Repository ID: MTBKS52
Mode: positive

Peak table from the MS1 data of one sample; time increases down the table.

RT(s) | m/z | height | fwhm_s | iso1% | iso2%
283 | 469.186 | 1.3e1 | 3 | - | -
283 | 584.244 | 1.2e1 | 3 | - | -
284 | 186.956 | 3.7e1 | 9 | - | -
284 | 110.015 | 1.6e1 | 8 | - | -
284 | 158.003 | 1.1e1 | 3 | - | -
284 | 557.158 | 2.3e1 | 2 | - | -
285 | 451.108 | 1.4e1 | 4 | - | -
285 | 596.173 | 2.0e1 | 6 | - | -
286 | 479.114 | 7.2e1 | 3 | - | -
287 | 801.222 | 4.5e1 | 4 | - | -
287 | 111.985 | 1.7e1 | 9 | - | -
287 | 322.055 | 2.3e1 | 4 | - | -
287 | 154.994 | 1.7e1 | 5 | - | -
287 | 159.960 | 1.4e1 | 6 | - | -
288 | 128.950 | 5.3e1 | 20 | - | -
288 | 186.960 | 3.5e1 | 3 | - | -
289 | 595.156 | 6.4e1 | 18 | - | -
289 | 207.064 | 1.8e1 | 4 | - | -
289 | 110.018 | 1.5e1 | 14 | - | -
290 | 186.953 | 3.0e1 | 4 | - | -
290 | 624.287 | 2.5e1 | 7 | - | -
290 | 115.963 | 1.5e1 | 6 | - | -
290 | 758.346 | 2.3e1 | 3 | - | -
291 | 111.979 | 2.0e1 | 5 | - | -
291 | 678.083 | 3.6e1 | 3 | - | -
291 | 165.053 | 3.2e1 | 3 | - | -
291 | 840.105 | 1.3e1 | 2 | - | -
291 | 428.557 | 1.2e1 | 3 | - | -
292 | 855.122 | 4.5e1 | 4 | - | -
292 | 565.147 | 1.6e1 | 5 | - | -
292 | 825.122 | 7.3e1 | 5 | - | -
292 | 177.055 | 6.7e1 | 5 | - | -
292 | 797.659 | 3.0e1 | 3 | 103 | -
292 | 806.028 | 1.1e1 | 4 | - | -
293 | 1594.319 | 3.0e1 | 3 | - | -
293 | 413.059 | 2.4e1 | 5 | - | -
293 | 1543.383 | 1.3e1 | 2 | - | -
293 | 648.069 | 4.5e1 | 4 | - | -
293 | 779.160 | 1.5e1 | 3 | - | -
294 | 414.053 | 2.3e1 | 4 | - | -
294 | 786.184 | 1.2e1 | 5 | - | -
295 | 117.931 | 1.2e1 | 5 | - | -
295 | 385.129 | 6.5e1 | 3 | - | -
296 | 301.071 | 5.7e1 | 2 | - | -
296 | 449.175 | 1.4e1 | 2 | - | -
296 | 154.989 | 1.1e1 | 7 | - | -
296 | 596.149 | 2.3e1 | 3 | - | -
296 | 112.017 | 1.7e1 | 13 | - | -
297 | 207.062 | 4.3e1 | 3 | - | -
297 | 115.965 | 2.0e1 | 5 | - | -
297 | 158.003 | 1.6e1 | 10 | - | -
297 | 169.972 | 1.6e1 | 5 | - | -
297 | 110.013 | 1.4e1 | 4 | - | -
297 | 111.982 | 2.3e1 | 6 | - | -
298 | 182.186 | 4.8e1 | 4 | - | -
298 | 186.959 | 4.1e1 | 6 | - | -
298 | 495.120 | 2.1e1 | 2 | - | -
298 | 156.967 | 1.5e1 | 4 | - | -
299 | 273.164 | 1.5e1 | 3 | - | -
299 | 171.991 | 1.4e1 | 6 | - | -
300 | 114.970 | 1.5e1 | 9 | - | -
301 | 169.977 | 1.2e1 | 9 | - | -
302 | 510.230 | 3.1e1 | 4 | - | -
302 | 594.257 | 5.1e1 | 15 | - | -
302 | 701.159 | 3.0e1 | 2 | - | -
302 | 638.177 | 2.8e1 | 3 | - | -
302 | 738.099 | 2.6e1 | 4 | - | -
303 | 595.165 | 4.9e1 | 9 | - | -
303 | 209.153 | 2.6e1 | 4 | - | -
303 | 111.984 | 1.6e1 | 7 | - | -
303 | 569.810 | 2.2e1 | 4 | - | -
304 | 112.014 | 2.3e1 | 10 | - | -
304 | 171.994 | 1.4e1 | 9 | - | -
305 | 186.952 | 3.7e1 | 6 | - | -
305 | 114.972 | 1.5e1 | 7 | - | -
305 | 509.120 | 5.9e1 | 3 | - | -
305 | 112.958 | 1.6e1 | 9 | - | -
306 | 559.140 | 1.4e1 | 5 | - | -
307 | 141.958 | 4.3e1 | 6 | - | -
307 | 110.017 | 1.7e1 | 11 | - | -
308 | 794.113 | 1.4e1 | 3 | - | -
308 | 111.017 | 4.7e1 | 23 | - | -
309 | 145.933 | 1.7e1 | 11 | - | -
309 | 100.508 | 1.4e1 | 16 | - | -
309 | 154.989 | 1.1e1 | 5 | - | -
310 | 128.951 | 7.0e1 | 72 | - | -
311 | 159.965 | 1.2e1 | 12 | - | -
312 | 141.956 | 4.7e1 | 8 | - | -
312 | 169.979 | 2.1e1 | 4 | - | -
312 | 111.520 | 1.1e1 | 5 | - | -
314 | 186.957 | 4.1e1 | 17 | - | -
314 | 263.970 | 3.0e1 | 4 | - | -
314 | 416.261 | 2.0e1 | 3 | - | -
314 | 105.033 | 1.7e1 | 3 | - | -
314 | 110.018 | 1.5e1 | 6 | - | -
315 | 209.153 | 4.9e1 | 4 | - | -
315 | 401.153 | 2.0e1 | 5 | - | -
315 | 114.969 | 1.8e1 | 5 | - | -
315 | 123.042 | 2.0e1 | 3 | - | -
316 | 112.017 | 1.6e1 | 4 | - | -
317 | 550.231 | 1.7e1 | 4 | - | -
317 | 100.505 | 1.2e1 | 9 | - | -
318 | 590.070 | 2.8e1 | 2 | - | -
318 | 546.038 | 1.8e1 | 3 | - | -
318 | 158.000 | 1.3e1 | 6 | - | -
318 | 354.085 | 4.1e1 | 2 | - | -
318 | 522.250 | 4.1e1 | 4 | 20 | -
318 | 593.043 | 2.3e1 | 3 | - | -
318 | 330.069 | 1.5e1 | 5 | - | -
319 | 757.183 | 2.6e1 | 5 | - | -
321 | 508.114 | 3.1e1 | 5 | - | -
321 | 133.099 | 5.5e1 | 5 | - | -
321 | 195.137 | 3.7e1 | 3 | - | -
321 | 425.113 | 1.1e1 | 3 | - | -
322 | 393.186 | 3.8e1 | 4 | - | -
322 | 110.015 | 1.5e1 | 8 | - | -
323 | 141.955 | 4.7e1 | 7 | - | -
324 | 112.019 | 1.4e1 | 5 | - | -
325 | 835.254 | 2.1e1 | 3 | - | -
325 | 184.979 | 1.1e1 | 5 | - | -
326 | 520.225 | 3.6e1 | 5 | - | -
326 | 100.505 | 1.5e1 | 6 | - | -
326 | 158.005 | 1.3e1 | 4 | - | -
327 | 465.227 | 1.1e1 | 5 | - | -
327 | 171.991 | 1.2e1 | 5 | - | -
328 | 154.982 | 1.4e1 | 4 | - | -
330 | 113.963 | 6.2e1 | 61 | - | -
331 | 495.144 | 4.4e1 | 4 | - | -
332 | 516.148 | 3.6e1 | 3 | - | -
332 | 711.174 | 3.3e1 | 3 | - | -
332 | 771.212 | 2.5e1 | 2 | - | -
332 | 760.191 | 2.4e1 | 5 | - | -
332 | 100.510 | 1.4e1 | 7 | - | -
332 | 139.987 | 1.3e1 | 3 | - | -
332 | 141.958 | 4.9e1 | 12 | - | -
332 | 760.211 | 3.1e1 | 3 | - | -
332 | 177.056 | 1.2e1 | 8 | - | -
333 | 691.215 | 4.0e1 | 3 | - | -
335 | 169.979 | 1.5e1 | 3 | - | -
335 | 111.981 | 2.4e1 | 13 | - | -
335 | 115.963 | 2.3e1 | 6 | - | -
336 | 114.970 | 1.8e1 | 3 | - | -
338 | 720.207 | 4.3e1 | 3 | - | -
340 | 186.953 | 4.0e1 | 5 | - | -
340 | 563.279 | 1.5e1 | 5 | - | -
341 | 115.968 | 1.6e1 | 4 | - | -
342 | 741.202 | 2.0e1 | 3 | - | -
343 | 493.124 | 2.2e1 | 6 | - | -
343 | 114.972 | 1.3e1 | 4 | - | -
343 | 115.964 | 1.8e1 | 6 | - | -
344 | 117.931 | 1.1e1 | 5 | - | -
345 | 154.994 | 1.7e1 | 5 | - | -
345 | 169.974 | 1.4e1 | 4 | - | -
346 | 112.960 | 2.2e1 | 11 | - | -
346 | 461.192 | 1.4e1 | 3 | - | -
347 | 213.148 | 4.1e1 | 4 | - | -
348 | 331.077 | 3.6e1 | 4 | - | -
348 | 145.926 | 1.4e1 | 4 | - | -
349 | 141.959 | 5.1e1 | 21 | - | -
349 | 159.963 | 1.4e1 | 9 | - | -
350 | 558.170 | 3.7e1 | 3 | - | -
350 | 759.193 | 2.6e1 | 3 | - | -
351 | 115.966 | 2.3e1 | 9 | - | -
351 | 219.093 | 1.8e1 | 3 | - | -
351 | 149.949 | 1.2e1 | 5 | - | -
351 | 558.155 | 3.5e1 | 4 | - | -
354 | 171.151 | 2.3e1 | 4 | - | -
354 | 100.508 | 1.8e1 | 23 | - | -
354 | 158.007 | 1.4e1 | 6 | - | -
355 | 775.186 | 1.8e1 | 5 | - | -
356 | 145.931 | 1.8e1 | 11 | - | -
357 | 115.963 | 1.6e1 | 6 | - | -
357 | 156.964 | 1.2e1 | 6 | - | -
359 | 111.983 | 2.6e1 | 23 | - | -
359 | 171.990 | 1.8e1 | 5 | - | -
359 | 158.003 | 1.3e1 | 5 | - | -
360 | 182.962 | 1.3e1 | 5 | - | -
361 | 141.957 | 4.0e1 | 3 | - | -
361 | 110.019 | 2.3e1 | 7 | - | -
361 | 139.986 | 1.1e1 | 6 | - | -
362 | 241.883 | 1.3e1 | 5 | - | -
362 | 171.995 | 1.4e1 | 10 | - | -
363 | 700.181 | 4.2e1 | 4 | - | -
363 | 469.109 | 3.4e1 | 3 | - | -
363 | 631.162 | 3.4e1 | 4 | - | -
364 | 775.202 | 2.6e1 | 4 | - | -
365 | 659.186 | 4.1e1 | 4 | - | -
365 | 527.144 | 1.9e1 | 3 | - | -
366 | 186.956 | 5.2e1 | 16 | - | -
366 | 115.963 | 2.3e1 | 5 | - | -
366 | 117.937 | 1.1e1 | 4 | - | -
368 | 128.951 | 6.7e1 | 13 | - | -
368 | 141.958 | 5.1e1 | 19 | - | -
368 | 159.959 | 1.6e1 | 4 | - | -
369 | 154.990 | 1.9e1 | 4 | - | -
369 | 145.923 | 1.3e1 | 5 | - | -
369 | 100.507 | 1.8e1 | 14 | - | -
370 | 169.977 | 2.0e1 | 18 | - | -
372 | 186.952 | 4.7e1 | 3 | - | -
372 | 110.017 | 2.1e1 | 10 | - | -
372 | 159.963 | 2.0e1 | 7 | - | -
372 | 112.014 | 3.3e1 | 31 | - | -
372 | 140.994 | 1.2e1 | 5 | - | -
373 | 112.959 | 2.1e1 | 20 | - | -
373 | 158.001 | 1.6e1 | 6 | - | -
373 | 643.159 | 1.5e1 | 3 | - | -
374 | 557.162 | 5.3e1 | 4 | 23 | -
374 | 110.015 | 2.3e1 | 5 | - | -
375 | 100.507 | 1.9e1 | 7 | - | -
375 | 115.076 | 1.4e1 | 4 | - | -
376 | 149.951 | 1.2e1 | 4 | - | -
376 | 114.968 | 1.2e1 | 4 | - | -
376 | 316.159 | 1.6e1 | 4 | - | -
376 | 171.993 | 1.6e1 | 6 | - | -
378 | 399.197 | 4.1e1 | 4 | - | -
378 | 179.140 | 3.3e1 | 3 | - | -
378 | 161.132 | 1.7e1 | 5 | - | -
379 | 430.119 | 5.7e1 | 4 | - | -
380 | 481.311 | 2.7e1 | 4 | - | -
380 | 613.146 | 2.4e1 | 3 | - | -
380 | 301.251 | 2.3e1 | 3 | - | -
380 | 613.156 | 2.2e1 | 3 | - | -
381 | 669.168 | 3.2e1 | 3 | - | -
382 | 447.222 | 2.7e1 | 4 | - | -
382 | 478.138 | 3.2e1 | 3 | - | -
383 | 556.145 | 2.7e1 | 3 | - | -
383 | 112.017 | 2.7e1 | 8 | - | -
384 | 873.170 | 6.6e1 | 4 | 47 | -
384 | 177.052 | 2.5e1 | 6 | - | -
385 | 778.226 | 2.9e1 | 4 | - | -
385 | 111.983 | 1.9e1 | 3 | - | -
387 | 729.203 | 3.8e1 | 4 | - | -
387 | 115.965 | 2.1e1 | 10 | - | -
387 | 169.972 | 1.7e1 | 5 | - | -
388 | 419.090 | 4.2e1 | 5 | - | -
389 | 258.881 | 1.2e1 | 5 | - | -
389 | 128.950 | 6.4e1 | 16 | - | -
389 | 141.960 | 4.8e1 | 16 | - | -
391 | 100.509 | 2.0e1 | 13 | - | -
394 | 154.988 | 1.6e1 | 6 | - | -
396 | 567.306 | 1.9e1 | 4 | - | -
397 | 169.974 | 2.0e1 | 7 | - | -
397 | 764.405 | 1.2e1 | 4 | - | -
398 | 115.963 | 2.1e1 | 8 | - | -
398 | 143.957 | 1.4e1 | 4 | - | -
399 | 186.956 | 6.1e1 | 60 | - | -
399 | 258.886 | 1.3e1 | 6 | - | -
400 | 800.305 | 1.3e1 | 6 | - | -
401 | 112.958 | 2.4e1 | 9 | - | -
401 | 100.511 | 1.8e1 | 5 | - | -
401 | 156.964 | 1.4e1 | 5 | - | -
403 | 241.885 | 1.8e1 | 4 | - | -
403 | 838.266 | 1.6e1 | 5 | - | -
404 | 557.150 | 2.8e1 | 4 | - | -
404 | 145.929 | 2.0e1 | 3 | - | -
404 | 111.520 | 1.2e1 | 6 | - | -
406 | 169.975 | 2.1e1 | 7 | - | -
408 | 154.992 | 2.4e1 | 5 | - | -
408 | 115.966 | 2.1e1 | 10 | - | -
408 | 145.935 | 1.8e1 | 4 | - | -
409 | 143.958 | 1.3e1 | 3 | - | -
410 | 130.964 | 6.5e1 | 5 | - | -
413 | 111.981 | 3.1e1 | 17 | - | -
413 | 169.979 | 2.0e1 | 4 | - | -
414 | 100.506 | 1.8e1 | 8 | - | -
415 | 112.014 | 4.4e1 | 25 | - | -
415 | 117.934 | 1.2e1 | 7 | - | -
416 | 111.985 | 3.0e1 | 9 | - | -
417 | 114.968 | 2.1e1 | 9 | - | -
418 | 111.518 | 1.8e1 | 6 | - | -
418 | 143.956 | 1.6e1 | 8 | - | -
419 | 599.297 | 3.7e1 | 5 | - | -
419 | 139.984 | 1.8e1 | 7 | - | -
419 | 149.949 | 1.3e1 | 3 | - | -
419 | 159.962 | 1.3e1 | 7 | - | -
420 | 557.150 | 2.1e1 | 4 | - | -
420 | 145.928 | 1.9e1 | 10 | - | -
420 | 158.006 | 1.4e1 | 4 | - | -
421 | 156.959 | 1.2e1 | 3 | - | -
423 | 141.959 | 5.1e1 | 13 | - | -
425 | 157.999 | 1.7e1 | 12 | - | -
426 | 171.994 | 1.7e1 | 7 | - | -
426 | 112.955 | 1.9e1 | 15 | - | -
427 | 549.125 | 1.9e1 | 5 | 32 | -
428 | 311.217 | 1.9e1 | 4 | - | -
428 | 158.006 | 1.8e1 | 6 | - | -
428 | 177.123 | 1.8e1 | 4 | - | -
429 | 266.059 | 5.9e1 | 5 | - | -
429 | 307.085 | 3.7e1 | 7 | - | -
429 | 679.424 | 3.4e1 | 4 | - | -
429 | 111.981 | 2.7e1 | 8 | - | -
429 | 294.218 | 6.2e1 | 3 | - | -
429 | 112.959 | 1.8e1 | 5 | - | -
430 | 711.362 | 6.5e1 | 5 | - | -
430 | 149.132 | 3.7e1 | 7 | - | -
430 | 154.996 | 1.9e1 | 3 | - | -
430 | 159.119 | 1.7e1 | 5 | - | -
430 | 114.971 | 1.3e1 | 3 | - | -
430 | 115.962 | 2.2e1 | 10 | - | -
430 | 367.189 | 1.5e1 | 3 | - | -
431 | 111.520 | 1.5e1 | 6 | - | -
431 | 557.166 | 1.4e1 | 5 | 57 | -
432 | 385.152 | 2.7e1 | 4 | - | -
432 | 497.142 | 2.5e1 | 4 | - | -
432 | 498.131 | 1.2e1 | 5 | - | -
432 | 135.115 | 1.2e1 | 3 | - | -
432 | 117.938 | 1.4e1 | 6 | - | -
432 | 235.173 | 1.3e1 | 3 | - | -
433 | 169.978 | 2.0e1 | 6 | - | -
433 | 115.968 | 1.9e1 | 4 | - | -
433 | 616.283 | 1.4e1 | 4 | - | -
435 | 154.990 | 2.3e1 | 5 | - | -
435 | 113.016 | 1.1e1 | 8 | - | -
438 | 186.956 | 6.4e1 | 5 | - | -
439 | 111.983 | 2.8e1 | 15 | - | -
439 | 115.966 | 2.4e1 | 3 | - | -
439 | 114.972 | 1.3e1 | 3 | - | -
440 | 110.017 | 3.6e1 | 13 | - | -
440 | 158.004 | 1.6e1 | 3 | - | -
440 | 141.962 | 4.8e1 | 3 | - | -
440 | 159.967 | 2.1e1 | 6 | - | -
440 | 143.961 | 1.9e1 | 8 | - | -
440 | 169.971 | 1.3e1 | 4 | - | -
441 | 159.959 | 1.6e1 | 5 | - | -
442 | 182.977 | 2.4e1 | 6 | - | -
442 | 139.983 | 1.8e1 | 8 | - | -
443 | 396.216 | 2.1e1 | 3 | - | -
444 | 112.956 | 2.1e1 | 4 | - | -
444 | 432.116 | 1.1e1 | 8 | - | -
444 | 145.934 | 1.5e1 | 3 | - | -
445 | 169.980 | 1.7e1 | 4 | - | -
447 | 141.959 | 5.4e1 | 15 | - | -
449 | 184.982 | 1.9e1 | 7 | - | -
449 | 157.999 | 1.5e1 | 5 | - | -
450 | 186.954 | 5.0e1 | 8 | - | -
450 | 147.116 | 3.2e1 | 4 | - | -
450 | 140.992 | 1.1e1 | 4 | - | -
450 | 165.126 | 4.8e1 | 6 | - | -
450 | 171.990 | 1.2e1 | 5 | - | -
451 | 111.985 | 2.6e1 | 6 | - | -
451 | 241.883 | 1.8e1 | 15 | - | -
451 | 211.130 | 1.7e1 | 4 | - | -
451 | 323.084 | 2.7e1 | 7 | - | -
452 | 159.967 | 1.5e1 | 8 | - | -
452 | 143.959 | 1.3e1 | 7 | - | -
453 | 111.520 | 1.5e1 | 3 | - | -
453 | 507.379 | 1.2e1 | 4 | - | -
454 | 362.284 | 4.3e1 | 3 | - | -
454 | 278.213 | 3.2e1 | 4 | - | -
454 | 376.304 | 1.7e1 | 5 | - | -
455 | 385.163 | 6.9e1 | 7 | - | -
455 | 149.133 | 5.8e1 | 8 | - | -
455 | 389.154 | 2.1e1 | 7 | - | -
455 | 167.138 | 1.6e1 | 4 | - | -
455 | 715.389 | 6.9e1 | 6 | 38 | -
455 | 149.130 | 6.3e1 | 4 | - | -
455 | 387.162 | 3.8e1 | 8 | - | -
455 | 165.130 | 3.7e1 | 4 | - | -
455 | 612.289 | 2.6e1 | 6 | - | -
456 | 267.065 | 2.8e1 | 4 | - | -
456 | 139.992 | 1.7e1 | 4 | - | -
456 | 158.002 | 1.3e1 | 7 | - | -
456 | 307.085 | 7.0e1 | 3 | - | -
457 | 177.120 | 2.0e1 | 2 | - | -
457 | 169.975 | 1.7e1 | 9 | - | -
457 | 196.141 | 1.6e1 | 4 | - | -
458 | 111.981 | 2.5e1 | 8 | - | -
458 | 278.220 | 2.2e1 | 4 | - | -
458 | 258.885 | 1.2e1 | 7 | - | -
459 | 139.989 | 1.7e1 | 12 | - | -
460 | 137.132 | 4.1e1 | 5 | - | -
460 | 601.312 | 3.8e1 | 3 | - | -
460 | 268.071 | 3.3e1 | 4 | - | -
460 | 504.210 | 2.3e1 | 4 | - | -
460 | 119.086 | 4.2e1 | 7 | - | -
460 | 485.235 | 3.9e1 | 3 | - | -
460 | 273.076 | 3.1e1 | 5 | - | -
460 | 167.139 | 2.1e1 | 3 | - | -
460 | 121.099 | 1.8e1 | 7 | - | -
461 | 480.231 | 2.2e1 | 3 | - | -
461 | 239.063 | 1.9e1 | 4 | - | -
461 | 109.099 | 1.3e1 | 4 | - | -
461 | 105.070 | 1.8e1 | 6 | - | -
461 | 215.156 | 1.2e1 | 5 | - | -
461 | 749.289 | 1.2e1 | 4 | - | -
462 | 105.068 | 1.9e1 | 5 | - | -
462 | 484.234 | 1.6e1 | 4 | - | -
462 | 169.981 | 1.3e1 | 5 | - | -
464 | 112.015 | 4.0e1 | 44 | - | -
464 | 154.989 | 1.8e1 | 6 | - | -
464 | 114.969 | 1.3e1 | 4 | - | -
465 | 112.013 | 3.7e1 | 6 | - | -
465 | 156.983 | 1.2e1 | 4 | - | -
467 | 112.956 | 2.0e1 | 12 | - | -
467 | 114.973 | 2.0e1 | 6 | - | -
467 | 111.522 | 1.1e1 | 5 | - | -
467 | 149.953 | 1.2e1 | 5 | - | -
467 | 156.959 | 1.1e1 | 4 | - | -
469 | 140.993 | 1.1e1 | 4 | - | -
470 | 171.990 | 1.8e1 | 5 | - | -
